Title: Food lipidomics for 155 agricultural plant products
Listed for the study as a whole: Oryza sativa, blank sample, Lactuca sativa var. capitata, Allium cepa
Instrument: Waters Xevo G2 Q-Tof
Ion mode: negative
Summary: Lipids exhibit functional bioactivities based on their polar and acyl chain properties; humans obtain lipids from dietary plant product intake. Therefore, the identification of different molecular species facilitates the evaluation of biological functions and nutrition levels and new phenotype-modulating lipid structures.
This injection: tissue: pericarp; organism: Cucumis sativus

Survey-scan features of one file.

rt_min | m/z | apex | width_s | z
0.66 | 178.9812 | 3.7e2 | 3 | -
0.67 | 207.8377 | 2.1e2 | 2 | -
0.67 | 341.0508 | 2.0e2 | 2 | -
0.67 | 189.8572 | 2.0e2 | 2 | -
0.67 | 158.9772 | 4.1e2 | 3 | -
0.67 | 125.8734 | 3.1e2 | 2 | -
0.67 | 162.8379 | 2.7e2 | 2 | -
0.67 | 320.7258 | 2.0e2 | 2 | -
0.67 | 253.1795 | 1.9e2 | 5 | -
0.67 | 142.8795 | 2.8e2 | 1 | -
0.67 | 160.8412 | 2.3e2 | 2 | -
0.68 | 119.0265 | 2.0e2 | 3 | -
0.69 | 136.0518 | 2.3e2 | 4 | -
0.71 | 160.8438 | 5.7e2 | 4 | -
0.71 | 142.8847 | 2.1e2 | 3 | -
0.71 | 199.8092 | 6.3e2 | 2 | -
0.71 | 293.1759 | 2.6e2 | 4 | -
0.71 | 187.8610 | 2.4e2 | 3 | -
0.72 | 162.8390 | 6.4e2 | 1 | -
0.72 | 189.8582 | 2.8e2 | 2 | -
0.72 | 222.8306 | 2.3e2 | 2 | -
0.73 | 148.0467 | 4.2e2 | 2 | -
0.73 | 121.0404 | 1.9e2 | 4 | -
0.73 | 134.8661 | 2.6e2 | 3 | -
0.75 | 168.8848 | 4.2e2 | 2 | -
0.75 | 303.9427 | 1.9e2 | 3 | -
0.75 | 206.9770 | 2.5e2 | 5 | -
0.75 | 263.8895 | 2.4e2 | 3 | -
0.75 | 182.8368 | 2.2e2 | 2 | -
0.76 | 259.8131 | 3.0e2 | 3 | -
0.76 | 144.9257 | 2.6e2 | 2 | -
0.76 | 109.0424 | 5.8e2 | 4 | -
0.76 | 224.8244 | 3.7e2 | 2 | -
0.77 | 221.8447 | 7.1e2 | 2 | -
0.78 | 214.8807 | 2.1e2 | 5 | -
0.78 | 162.8378 | 3.6e2 | 4 | -
0.79 | 253.1863 | 6.5e2 | 2 | -
0.79 | 322.7147 | 5.0e2 | 4 | -
0.79 | 210.9493 | 3.9e2 | 5 | -
0.79 | 137.0103 | 3.0e2 | 2 | -
0.80 | 261.8919 | 3.5e2 | 2 | -
0.81 | 199.8090 | 4.5e2 | 2 | -
0.81 | 160.8415 | 3.9e2 | 3 | -
0.81 | 303.9465 | 3.8e2 | 3 | -
0.82 | 255.8280 | 5.6e2 | 6 | -
0.83 | 180.8409 | 6.4e2 | 10 | -
0.83 | 134.8664 | 2.4e2 | 4 | -
0.83 | 259.8187 | 3.5e2 | 3 | -
0.83 | 225.8006 | 2.3e2 | 2 | -
0.84 | 127.8703 | 3.1e2 | 2 | -
0.85 | 257.8226 | 6.4e2 | 6 | -
0.85 | 206.9751 | 3.4e2 | 3 | -
0.85 | 295.0423 | 2.8e2 | 2 | -
0.85 | 141.8700 | 2.5e2 | 3 | -
0.85 | 214.8762 | 2.1e2 | 2 | -
0.86 | 263.8949 | 2.8e2 | 1 | -
0.86 | 178.9794 | 2.1e2 | 2 | -
0.86 | 121.0389 | 2.6e2 | 2 | -
0.86 | 187.8600 | 2.6e2 | 4 | -
0.86 | 223.8365 | 2.4e2 | 3 | -
0.86 | 158.9765 | 2.8e2 | 3 | -
0.87 | 123.0572 | 2.0e2 | 4 | -
0.87 | 255.8232 | 4.3e2 | 3 | -
0.88 | 137.0108 | 3.3e2 | 5 | -
0.88 | 299.8645 | 2.9e2 | 1 | -
0.88 | 339.9237 | 3.1e2 | 2 | -
0.88 | 160.8427 | 3.9e2 | 2 | -
0.89 | 261.8970 | 4.3e2 | 3 | -
0.89 | 134.8680 | 2.0e2 | 3 | -
0.90 | 320.7238 | 3.1e2 | 2 | -
0.90 | 252.9996 | 2.1e2 | 2 | -
0.91 | 297.8706 | 2.6e2 | 2 | -
0.91 | 189.8598 | 2.8e2 | 3 | -
0.92 | 322.7157 | 4.5e2 | 4 | -
0.92 | 142.8828 | 2.4e2 | 8 | -
0.93 | 297.8676 | 2.0e2 | 4 | -
0.93 | 125.8744 | 1.9e2 | 5 | -
0.93 | 257.8189 | 4.8e2 | 4 | -
0.93 | 187.8599 | 2.6e2 | 5 | -
0.95 | 195.8115 | 6.6e2 | 7 | -
0.95 | 265.1423 | 2.2e2 | 3 | -
0.95 | 160.8459 | 3.1e2 | 3 | -
0.96 | 210.9526 | 3.1e2 | 3 | -
0.96 | 255.8213 | 7.4e2 | 2 | -
0.96 | 311.2237 | 2.1e2 | 2 | -
0.97 | 257.8236 | 5.9e2 | 2 | -
0.97 | 303.9436 | 2.0e2 | 1 | -
0.98 | 206.9767 | 2.2e2 | 3 | -
0.98 | 320.7202 | 4.7e2 | 2 | -
0.98 | 223.8395 | 2.0e2 | 6 | -
0.98 | 214.8839 | 3.2e2 | 2 | -
0.98 | 324.7141 | 2.5e2 | 1 | -
0.99 | 144.8828 | 4.2e2 | 2 | -
0.99 | 265.1520 | 2.9e2 | 2 | -
0.99 | 142.8815 | 2.4e2 | 2 | -
0.99 | 178.9767 | 2.0e2 | 4 | -
1.00 | 162.8369 | 2.2e2 | 3 | -
1.00 | 320.7161 | 4.6e2 | 2 | -
1.00 | 297.8744 | 3.0e2 | 1 | -
1.01 | 257.8170 | 6.6e2 | 2 | -
1.01 | 261.8931 | 6.0e2 | 4 | -
1.01 | 206.9725 | 5.3e2 | 2 | -
1.01 | 123.0550 | 2.2e2 | 2 | -
1.02 | 125.8742 | 3.4e2 | 4 | -
1.02 | 320.7219 | 2.4e2 | 2 | -
1.02 | 106.0403 | 2.1e2 | 3 | -
1.02 | 144.8847 | 3.4e2 | 1 | -
1.02 | 201.8003 | 2.3e2 | 2 | -
1.02 | 341.0521 | 2.3e2 | 2 | -
1.03 | 263.8949 | 2.9e2 | 2 | -
1.05 | 160.0545 | 3.1e2 | 3 | -
1.05 | 299.8699 | 2.7e2 | 3 | -
1.05 | 187.8593 | 2.1e2 | 3 | -
1.06 | 297.1547 | 6.0e2 | 5 | -
1.06 | 160.8376 | 3.0e2 | 2 | -
1.06 | 134.8927 | 2.3e2 | 2 | -
1.07 | 255.8246 | 5.2e2 | 8 | -
1.07 | 142.8794 | 1.9e2 | 2 | -
1.07 | 199.8084 | 3.4e2 | 3 | -
1.07 | 134.8680 | 1.9e2 | 2 | -
1.08 | 189.8580 | 3.2e2 | 3 | -
1.08 | 320.7149 | 2.6e2 | 4 | -
1.09 | 322.7173 | 4.6e2 | 4 | -
1.09 | 303.9385 | 3.2e2 | 3 | -
1.10 | 299.8638 | 3.4e2 | 2 | -
1.10 | 178.9772 | 2.5e2 | 1 | -
1.10 | 144.9229 | 2.2e2 | 2 | -
1.10 | 297.8665 | 2.5e2 | 3 | -
1.11 | 263.8908 | 2.8e2 | 4 | -
1.11 | 210.9567 | 1.9e2 | 5 | -
1.12 | 137.0108 | 4.0e2 | 1 | -
1.12 | 160.8442 | 3.2e2 | 7 | -
1.13 | 125.8678 | 1.9e2 | 1 | -
1.14 | 134.0372 | 2.1e2 | 5 | -
1.15 | 291.1992 | 2.7e2 | 2 | -
1.16 | 303.9357 | 2.2e2 | 1 | -
1.16 | 162.8407 | 3.3e2 | 10 | -
1.16 | 142.8825 | 2.9e2 | 2 | -
1.16 | 243.9008 | 2.7e2 | 2 | -
1.17 | 222.8406 | 1.9e2 | 2 | -
1.17 | 178.9754 | 2.2e2 | 2 | -
1.19 | 160.8430 | 3.6e2 | 1 | -
1.19 | 223.8411 | 3.4e2 | 3 | -
1.19 | 257.8188 | 4.5e2 | 2 | -
1.19 | 144.8820 | 3.2e2 | 2 | -
1.20 | 303.9387 | 2.5e2 | 2 | -
1.20 | 142.8790 | 2.3e2 | 1 | -
1.20 | 158.9786 | 5.0e2 | 3 | -
1.20 | 263.8907 | 2.9e2 | 2 | -
1.21 | 144.8750 | 2.8e2 | 2 | -
1.22 | 294.2141 | 3.2e2 | 2 | -
1.23 | 324.7110 | 2.2e2 | 5 | -
1.23 | 107.0253 | 4.6e2 | 1 | -
1.23 | 189.8594 | 3.1e2 | 2 | -
1.24 | 291.1991 | 6.5e2 | 5 | 1
1.24 | 210.9461 | 3.9e2 | 2 | -
1.24 | 141.8686 | 2.1e2 | 1 | -
1.24 | 263.8907 | 2.5e2 | 2 | -
1.25 | 137.0058 | 2.6e2 | 2 | -
1.25 | 160.8440 | 3.5e2 | 5 | -
1.25 | 297.8686 | 2.2e2 | 2 | -
1.25 | 216.8807 | 2.1e2 | 1 | -
1.25 | 106.0394 | 2.0e2 | 3 | -
1.25 | 199.8059 | 4.9e2 | 1 | -
1.25 | 722.3679 | 4.1e2 | 4 | 1
1.25 | 675.3751 | 2.9e2 | 2 | -
1.25 | 137.0093 | 2.2e2 | 2 | -
1.25 | 294.2204 | 1.9e2 | 3 | -
1.26 | 144.8827 | 3.2e2 | 1 | -
1.26 | 322.7148 | 3.6e2 | 2 | -
1.26 | 223.8393 | 2.0e2 | 4 | -
1.27 | 187.8619 | 3.2e2 | 3 | -
1.27 | 121.0419 | 2.6e2 | 2 | -
1.27 | 144.9273 | 1.9e2 | 2 | -
1.27 | 142.8831 | 2.4e2 | 3 | -
1.28 | 259.8134 | 2.4e2 | 2 | -
1.28 | 299.8688 | 2.6e2 | 3 | -
1.28 | 292.2049 | 1.9e2 | 1 | -
1.28 | 257.8203 | 6.4e2 | 6 | -
1.28 | 675.3610 | 4.2e2 | 2 | -
1.28 | 144.9216 | 2.2e2 | 3 | -
1.29 | 313.1676 | 2.9e2 | 5 | -
1.29 | 299.8649 | 2.7e2 | 2 | -
1.29 | 243.9037 | 2.7e2 | 2 | -
1.29 | 259.8213 | 2.1e2 | 3 | -
1.30 | 320.7155 | 5.4e2 | 2 | -
1.30 | 671.4645 | 2.3e2 | 2 | -
1.30 | 210.9509 | 2.9e2 | 3 | -
1.30 | 187.8632 | 2.3e2 | 2 | -
1.31 | 259.8183 | 3.0e2 | 2 | -
1.31 | 243.8989 | 2.6e2 | 3 | -
1.31 | 162.8381 | 3.5e2 | 2 | -
1.31 | 320.7212 | 3.1e2 | 3 | -
1.31 | 125.8745 | 2.2e2 | 3 | -
1.31 | 148.0555 | 2.1e2 | 2 | -
1.32 | 722.3691 | 6.1e2 | 1 | -
1.32 | 261.8911 | 4.8e2 | 1 | -
1.32 | 144.9263 | 2.5e2 | 1 | -
1.33 | 313.1718 | 3.9e2 | 3 | -
1.33 | 144.8795 | 2.7e2 | 2 | -
1.33 | 106.0421 | 2.5e2 | 2 | -
1.33 | 341.9143 | 2.0e2 | 2 | -
1.33 | 341.0488 | 2.3e2 | 2 | -
1.33 | 225.8009 | 2.4e2 | 3 | -
1.34 | 261.8946 | 7.5e2 | 2 | -
1.34 | 180.8364 | 6.9e2 | 2 | -
1.34 | 187.8660 | 3.5e2 | 2 | -
1.34 | 148.0520 | 2.6e2 | 3 | -
1.34 | 563.3168 | 4.9e2 | 3 | -
1.34 | 669.4612 | 2.4e2 | 2 | -
1.35 | 671.4721 | 2.1e2 | 6 | -
1.36 | 502.2964 | 2.2e2 | 3 | -
1.37 | 158.9769 | 3.4e2 | 5 | -
1.37 | 118.0346 | 2.4e2 | 2 | -
1.37 | 142.8817 | 3.6e2 | 2 | -
1.37 | 303.9390 | 2.9e2 | 3 | -
1.38 | 106.0422 | 5.0e2 | 1 | -
1.38 | 187.8617 | 3.1e2 | 4 | -
1.38 | 210.9554 | 3.5e2 | 3 | -
1.38 | 101.9329 | 3.2e2 | 1 | -
1.39 | 144.8811 | 2.8e2 | 5 | -
1.40 | 160.8448 | 3.2e2 | 2 | -
1.40 | 158.9714 | 3.1e2 | 2 | -
1.40 | 297.8710 | 3.6e2 | 4 | -
1.42 | 475.2684 | 3.8e2 | 3 | -
1.42 | 243.8957 | 3.2e2 | 5 | -
1.42 | 299.8619 | 4.3e2 | 3 | -
1.42 | 305.9380 | 2.7e2 | 3 | -
1.43 | 180.8402 | 6.6e2 | 2 | -
1.43 | 182.8406 | 2.1e2 | 3 | -
1.43 | 206.9734 | 2.1e2 | 2 | -
1.44 | 261.8923 | 5.2e2 | 2 | -
1.45 | 263.8928 | 3.5e2 | 3 | -
1.45 | 164.8370 | 2.1e2 | 4 | -
1.45 | 158.9747 | 3.4e2 | 3 | -
1.46 | 180.8342 | 5.3e2 | 2 | -
1.46 | 869.4962 | 3.3e2 | 1 | -
1.47 | 293.1762 | 3.6e2 | 3 | -
1.47 | 322.7088 | 2.6e2 | 2 | -
1.47 | 106.0414 | 2.3e2 | 5 | -
1.48 | 210.9488 | 2.9e2 | 3 | -
1.49 | 243.8992 | 3.1e2 | 2 | -
1.49 | 301.8660 | 2.2e2 | 2 | -
1.49 | 297.8712 | 4.4e2 | 2 | -
1.49 | 551.2889 | 3.6e2 | 2 | -
1.49 | 116.9314 | 2.3e2 | 3 | -
1.49 | 144.8825 | 2.3e2 | 2 | -
1.50 | 259.8226 | 2.6e2 | 3 | -
1.50 | 598.3275 | 2.4e2 | 3 | -
1.50 | 137.0092 | 2.3e2 | 3 | -
1.50 | 561.3243 | 5.7e2 | 6 | -
1.50 | 162.8411 | 4.1e2 | 3 | -
1.51 | 295.2270 | 6.1e2 | 2 | -
1.51 | 669.4526 | 2.7e2 | 1 | -
1.51 | 136.0495 | 2.7e2 | 2 | -
1.51 | 206.9739 | 2.4e2 | 3 | -
1.51 | 693.4585 | 2.0e2 | 3 | -
1.52 | 638.1746 | 4.5e2 | 2 | 1
1.52 | 293.2122 | 4.1e2 | 5 | -
1.53 | 514.3108 | 5.7e2 | 3 | -
1.54 | 514.3180 | 5.4e2 | 3 | -
1.54 | 674.1554 | 5.3e2 | 4 | -
1.54 | 839.4984 | 6.8e2 | 4 | -
1.54 | 638.1829 | 4.6e2 | 3 | -
1.54 | 263.8890 | 4.5e2 | 3 | -
1.54 | 640.1649 | 3.2e2 | 3 | -
1.54 | 144.9241 | 2.8e2 | 6 | -
1.54 | 577.3028 | 2.7e2 | 4 | -
1.55 | 259.8128 | 2.8e2 | 4 | -
1.56 | 257.8216 | 5.4e2 | 2 | -
1.56 | 162.8380 | 2.9e2 | 4 | -
1.57 | 199.8074 | 5.6e2 | 4 | -
1.57 | 199.8042 | 6.2e2 | 5 | -
1.57 | 187.8621 | 5.2e2 | 3 | -
1.57 | 299.8698 | 3.8e2 | 6 | -
1.58 | 327.1822 | 3.7e2 | 5 | -
1.59 | 320.7173 | 3.2e2 | 3 | -
1.59 | 259.8236 | 2.7e2 | 2 | -
1.59 | 638.1756 | 2.0e2 | 4 | -
1.59 | 223.8392 | 2.7e2 | 4 | -
1.60 | 101.9349 | 2.3e2 | 2 | -
1.60 | 297.8709 | 2.9e2 | 5 | -
1.60 | 550.2905 | 2.1e2 | 1 | -
1.60 | 182.8440 | 1.9e2 | 3 | -
1.61 | 243.8967 | 3.3e2 | 2 | -
1.61 | 141.8698 | 2.7e2 | 2 | -
1.61 | 341.9142 | 2.4e2 | 5 | -
1.61 | 322.7210 | 2.2e2 | 2 | -
1.62 | 142.8808 | 2.4e2 | 3 | -
1.62 | 107.0252 | 3.1e2 | 3 | -
1.62 | 162.8407 | 2.8e2 | 2 | -
1.63 | 447.2532 | 3.2e2 | 2 | -
1.64 | 671.4768 | 3.5e2 | 2 | -
1.64 | 560.3282 | 2.5e2 | 1 | -
1.64 | 259.8146 | 2.3e2 | 4 | -
1.65 | 477.2876 | 4.1e2 | 3 | -
1.65 | 565.3246 | 2.9e2 | 3 | -
1.65 | 148.0489 | 2.0e2 | 5 | -
1.65 | 134.8623 | 2.3e2 | 2 | -
1.66 | 320.7264 | 4.0e2 | 2 | -
1.66 | 693.4566 | 2.1e2 | 3 | -
1.67 | 666.0607 | 2.8e2 | 2 | -
1.67 | 243.9061 | 2.5e2 | 1 | -
1.67 | 160.8415 | 2.4e2 | 3 | -
1.67 | 199.8040 | 7.0e2 | 3 | -
1.68 | 257.8230 | 5.6e2 | 5 | -
1.68 | 303.9368 | 2.1e2 | 2 | -
1.68 | 144.8829 | 3.0e2 | 3 | -
1.68 | 162.8373 | 2.5e2 | 4 | -
1.68 | 187.8627 | 2.1e2 | 2 | -
1.69 | 667.0707 | 2.5e2 | 3 | -
1.69 | 115.9212 | 2.4e2 | 2 | -
1.70 | 320.7184 | 3.8e2 | 3 | -
1.70 | 259.8189 | 2.7e2 | 2 | -
1.70 | 322.7143 | 3.0e2 | 5 | -
1.71 | 189.8582 | 2.4e2 | 2 | -
1.71 | 341.9213 | 2.1e2 | 3 | -
1.71 | 261.8911 | 3.0e2 | 1 | -
1.72 | 210.9409 | 3.2e2 | 2 | -
1.72 | 297.8731 | 3.4e2 | 3 | -
1.72 | 144.8816 | 2.9e2 | 1 | -
1.72 | 121.0423 | 2.7e2 | 2 | -
1.72 | 565.3447 | 2.2e2 | 2 | -
1.72 | 101.9344 | 2.2e2 | 1 | -
1.73 | 201.8046 | 4.1e2 | 2 | -
1.74 | 199.8095 | 4.9e2 | 1 | -
1.74 | 324.7171 | 2.7e2 | 2 | -
1.74 | 322.7153 | 2.7e2 | 2 | -
1.74 | 107.0250 | 2.2e2 | 3 | -
1.75 | 257.8220 | 6.0e2 | 3 | -
1.75 | 162.8403 | 3.1e2 | 4 | -
1.75 | 669.4494 | 2.9e2 | 5 | -
1.76 | 695.4596 | 2.5e2 | 2 | -
1.76 | 199.8042 | 5.1e2 | 3 | -
1.76 | 179.8393 | 2.7e2 | 2 | -
1.76 | 123.0598 | 2.1e2 | 2 | -
1.76 | 693.4521 | 1.9e2 | 2 | -
1.78 | 187.8652 | 3.7e2 | 2 | -
1.78 | 261.8955 | 3.7e2 | 5 | -
1.78 | 341.2040 | 4.2e2 | 4 | -
1.79 | 257.8192 | 7.0e2 | 9 | -
1.79 | 142.8848 | 3.4e2 | 2 | -
1.79 | 243.9035 | 3.0e2 | 3 | -
1.79 | 299.1985 | 2.7e2 | 1 | -
1.79 | 669.4563 | 2.0e2 | 4 | -
1.79 | 322.7146 | 3.5e2 | 1 | -
1.79 | 144.8815 | 3.0e2 | 2 | -
1.79 | 225.7968 | 2.7e2 | 2 | -
1.79 | 187.9490 | 1.9e2 | 2 | -
1.80 | 160.8421 | 2.4e2 | 7 | -
1.82 | 121.0375 | 2.3e2 | 4 | -
1.82 | 611.3303 | 2.3e2 | 4 | -
1.83 | 561.3278 | 3.7e2 | 2 | -
1.83 | 646.1253 | 3.3e2 | 3 | -
1.83 | 213.0761 | 2.9e2 | 5 | -
1.84 | 263.8912 | 3.2e2 | 7 | -
1.86 | 570.2648 | 2.1e2 | 3 | -
1.86 | 199.8058 | 6.0e2 | 9 | -
1.86 | 320.7221 | 3.4e2 | 9 | -
1.87 | 417.2120 | 5.7e2 | 3 | -
1.87 | 318.7142 | 2.9e2 | 2 | -
1.87 | 142.8756 | 2.3e2 | 2 | -
1.88 | 148.0495 | 3.3e2 | 3 | -
1.88 | 297.8772 | 2.8e2 | 3 | -
1.88 | 261.8952 | 6.2e2 | 2 | -
1.89 | 299.2016 | 4.1e2 | 2 | -
1.89 | 144.8825 | 4.0e2 | 2 | -
1.89 | 263.8940 | 3.8e2 | 2 | -
1.90 | 399.9282 | 2.0e2 | 2 | -
1.90 | 137.0087 | 2.0e2 | 2 | -
1.90 | 322.7142 | 2.6e2 | 2 | -
1.91 | 613.2338 | 7.0e2 | 2 | 1
1.91 | 999.5633 | 4.4e2 | 2 | 1
1.91 | 983.5729 | 2.4e2 | 3 | -
1.91 | 645.2190 | 3.3e2 | 3 | -
1.92 | 160.8405 | 3.1e2 | 3 | -
1.92 | 101.9339 | 2.7e2 | 1 | -
1.93 | 160.8435 | 2.5e2 | 11 | -
1.93 | 613.2269 | 2.9e2 | 2 | -
1.93 | 243.9059 | 2.4e2 | 2 | -
1.93 | 480.3157 | 2.0e2 | 3 | -
1.94 | 297.8715 | 3.2e2 | 3 | -
1.94 | 320.7166 | 2.1e2 | 1 | -
1.94 | 137.0100 | 3.1e2 | 2 | -
1.94 | 130.0412 | 2.5e2 | 1 | -
1.94 | 259.8192 | 2.6e2 | 2 | -
1.95 | 199.8030 | 6.5e2 | 4 | -
1.95 | 257.8246 | 5.2e2 | 2 | -
1.95 | 671.4600 | 3.5e2 | 9 | -
1.95 | 669.4585 | 2.4e2 | 2 | -
1.96 | 693.4472 | 5.4e2 | 3 | -
1.96 | 189.8537 | 3.1e2 | 2 | -
1.96 | 144.8805 | 2.8e2 | 5 | -
1.97 | 134.0353 | 1.9e2 | 3 | -
1.98 | 552.2086 | 2.7e2 | 5 | -
1.98 | 144.9255 | 2.0e2 | 2 | -
1.98 | 255.8244 | 7.4e2 | 19 | -
1.98 | 160.8403 | 2.0e2 | 2 | -
1.99 | 142.8857 | 4.5e2 | 2 | -
1.99 | 162.8384 | 2.3e2 | 3 | -
